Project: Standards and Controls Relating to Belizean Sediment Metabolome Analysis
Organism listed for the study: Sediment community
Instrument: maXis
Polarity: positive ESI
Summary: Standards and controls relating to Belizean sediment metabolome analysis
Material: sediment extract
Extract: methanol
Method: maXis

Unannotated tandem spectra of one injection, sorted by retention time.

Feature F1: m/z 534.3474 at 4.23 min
- Intense [over 20%]: 517.3211 534.3489
- Moderate [5 to 20%]: 89.0581 103.0732 133.0847 147.0994 518.3242
- Faint [up to 5%]: 177.1070 191.1145 519.3283

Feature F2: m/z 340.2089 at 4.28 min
- Intense [over 20%]: 89.0591 133.0838 155.0975 177.1133
- Moderate [5 to 20%]: 80.0507 111.0703 124.0823 168.1056 199.1263 221.1394

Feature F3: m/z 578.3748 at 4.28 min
- Intense [over 20%]: 578.3779
- Moderate [5 to 20%]: 89.0595 103.0715 133.0833 147.1048 177.1126 561.3522 562.3465 563.3506
- Faint [up to 5%]: 576.3111

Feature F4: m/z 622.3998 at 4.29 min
- Intense [over 20%]: 605.3772 622.4014
- Moderate [5 to 20%]: 87.0443 89.0564 103.0747 133.0803 147.1013 221.1351 606.3795 619.3633

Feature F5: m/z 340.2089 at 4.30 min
- Intense [over 20%]: 89.0583 133.0847 155.0989 177.1111
- Moderate [5 to 20%]: 80.0531 102.0662 124.0794 199.1248 221.1375 340.2099

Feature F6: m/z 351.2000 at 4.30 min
- Intense [over 20%]: 89.0593 133.0846 144.0742 166.0896 177.1108 178.1150 188.1015 210.1158 351.1965
- Moderate [5 to 20%]: 134.0881

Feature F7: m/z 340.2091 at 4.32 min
- Intense [over 20%]: 89.0586 124.0793 133.0860 155.0980 168.1087 177.1103 221.1384
- Moderate [5 to 20%]: 102.0659 199.1256 243.1510

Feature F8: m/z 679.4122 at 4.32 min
- Intense [over 20%]: 133.0845 679.4117
- Moderate [5 to 20%]: 89.0547 177.1136 214.1342 327.1928 373.2001 397.2520 543.3237 583.3181

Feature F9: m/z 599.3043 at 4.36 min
- Intense [over 20%]: 597.3091 599.3030
- Moderate [5 to 20%]: 126.0535 356.7057 539.2977 594.7269 596.5385
- Faint [up to 5%]: 179.1174 409.2089 588.7918

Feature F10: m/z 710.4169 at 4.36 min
- Intense [over 20%]: 147.0642 657.3646 693.3939 707.3628 710.4208
- Moderate [5 to 20%]: 103.0380 177.1070 578.5745 708.3203 708.3693

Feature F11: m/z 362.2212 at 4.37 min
- Intense [over 20%]: 89.0587 124.0796 133.0844 155.0970 177.1112 199.1261
- Moderate [5 to 20%]: 102.0664 146.0943 163.0825 221.1382

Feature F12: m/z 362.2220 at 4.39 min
- Intense [over 20%]: 89.0582 102.0663 133.0844 155.0986 177.1110 199.1248 221.1375
- Moderate [5 to 20%]: 80.0531 124.0798 362.2189
